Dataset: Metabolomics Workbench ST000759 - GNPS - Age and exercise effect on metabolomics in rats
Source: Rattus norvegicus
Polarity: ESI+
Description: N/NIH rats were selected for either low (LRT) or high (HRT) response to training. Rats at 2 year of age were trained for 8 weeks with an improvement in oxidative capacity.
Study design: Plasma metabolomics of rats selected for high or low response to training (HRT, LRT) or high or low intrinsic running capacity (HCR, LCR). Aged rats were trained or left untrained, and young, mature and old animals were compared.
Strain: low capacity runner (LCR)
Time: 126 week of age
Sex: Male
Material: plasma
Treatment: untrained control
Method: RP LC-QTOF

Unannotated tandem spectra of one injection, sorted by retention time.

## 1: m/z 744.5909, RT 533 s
mass/charge	744.5812	197.0804	727.5792	727.5541	709.5460	184.0753	709.4969	369.3440	467.3369	691.5159	603.5269	353.3275	237.1047	709.6266	223.0872	681.5383	251.1384	135.1161	477.4508	257.2310	221.1161	327.3091
abundance	100.0	33.7	17.7	10.0	8.7	7.3	7.3	6.6	5.2	4.5	4.2	3.9	3.7	3.6	3.6	3.6	3.3	3.2	3.0	2.7	2.5	2.5

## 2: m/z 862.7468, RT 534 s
mass/charge	862.7418	827.7108	573.4884	571.4741	549.4885	547.4723	575.5059	545.4566	599.5038	845.7243	809.7073	601.5151	809.6813	261.2216	577.5222	565.4823	576.4994	589.4799
abundance	100.0	85.7	18.2	14.5	14.2	11.8	6.4	6.0	5.9	5.5	4.1	3.1	3.1	3.0	2.9	2.3	2.2	1.9

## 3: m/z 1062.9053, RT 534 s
mass/charge	672.6257	1062.8983	413.2672
abundance	100.0	52.7	11.5

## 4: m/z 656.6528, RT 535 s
mass/charge	656.6481	439.3793	411.3501	383.3151	621.5798	495.4403	467.4103	551.4913	621.5574	608.6391	591.3821	309.0494	639.4315	621.4099	638.6119	313.2731	638.6351	549.2769	383.3551	281.0118	355.2849	355.3224
abundance	100.0	13.5	3.2	3.0	2.3	1.8	1.6	1.6	1.5	1.5	1.5	1.3	1.3	1.2	1.1	1.1	0.9	0.9	0.8	0.8	0.7	0.7

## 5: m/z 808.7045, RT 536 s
mass/charge	808.6935	551.5001	184.0727	577.5176	535.4301	749.5048	773.6562	748.6133	625.5181	509.4184	791.6750	205.1573	549.4846	563.4706	313.2710	721.4753	603.5342	463.3806	523.4811	591.5057	507.4114	517.4227
abundance	100.0	47.3	31.0	27.0	20.5	18.9	17.7	13.7	12.7	11.6	9.5	6.4	6.1	6.1	5.6	5.4	4.7	4.7	4.1	3.2	3.1	2.8

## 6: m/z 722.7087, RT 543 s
mass/charge	722.7109	575.5040	425.3638	449.3612	704.6945	59.0628	607.5669	687.6167	705.4896	477.3922	561.4844	423.3524	369.3557	547.4693	463.3803	705.5988	646.6469	451.3681	581.5473	263.2368	370.3566	102.1296
abundance	100.0	20.5	20.0	15.0	13.6	9.1	6.6	6.2	4.6	4.5	4.4	3.9	3.8	3.8	3.8	3.3	3.2	2.7	2.5	1.7	1.6	1.3

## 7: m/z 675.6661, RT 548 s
mass/charge	640.6270	360.3524	675.6650	658.6389
abundance	100.0	24.7	10.3	2.9

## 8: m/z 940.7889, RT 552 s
mass/charge	940.7869	905.7578	577.5187	601.5192	923.7671	623.5007	649.5186	625.5136	603.5319	575.5014	579.5255	895.7316	578.5214	615.5024	613.4814	627.5307	643.5211	311.2371	887.7486	619.5274	595.5352	618.5153
abundance	100.0	41.0	20.8	5.8	5.5	4.7	3.7	2.6	2.4	1.9	1.9	1.8	1.7	1.7	1.6	1.4	1.2	1.2	1.1	1.0	1.0	0.9

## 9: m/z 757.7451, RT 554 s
mass/charge	757.7421	100.1128	697.5848	337.2412	338.2442	83.0871	696.5844	755.3334	397.2924
abundance	100.0	29.2	14.9	5.5	3.4	1.9	1.0	1.0	0.6

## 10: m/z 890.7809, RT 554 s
mass/charge	855.7431	890.7752	573.4877	599.5033	577.5174	575.5017	601.5189	873.7521	837.7348	591.4930	261.2205	617.5048	593.5073	603.5301	592.4994	619.5195	590.4890
abundance	100.0	69.5	24.8	22.4	20.7	19.8	15.5	7.9	7.5	6.8	5.3	4.1	4.1	3.6	2.8	2.6	2.1

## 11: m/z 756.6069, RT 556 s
mass/charge	756.6038	696.5829	337.2418	397.2901	721.5888	100.1103	636.5272	416.3050	365.1282
abundance	100.0	30.4	18.0	2.1	1.2	0.9	0.8	0.7	0.6

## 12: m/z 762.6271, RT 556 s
mass/charge	680.6210	465.3940	491.4091	573.4856	463.3763	601.5166	184.0740	745.6336	702.5963	575.5004	517.4288	467.4062	489.3943	545.4586	493.4221	547.4792	727.6152	519.4371	263.2349	343.2598
abundance	100.0	75.2	48.5	47.4	43.0	41.9	24.4	13.7	6.2	5.9	4.7	4.3	4.2	3.4	3.1	2.9	2.7	2.5	2.4	2.0
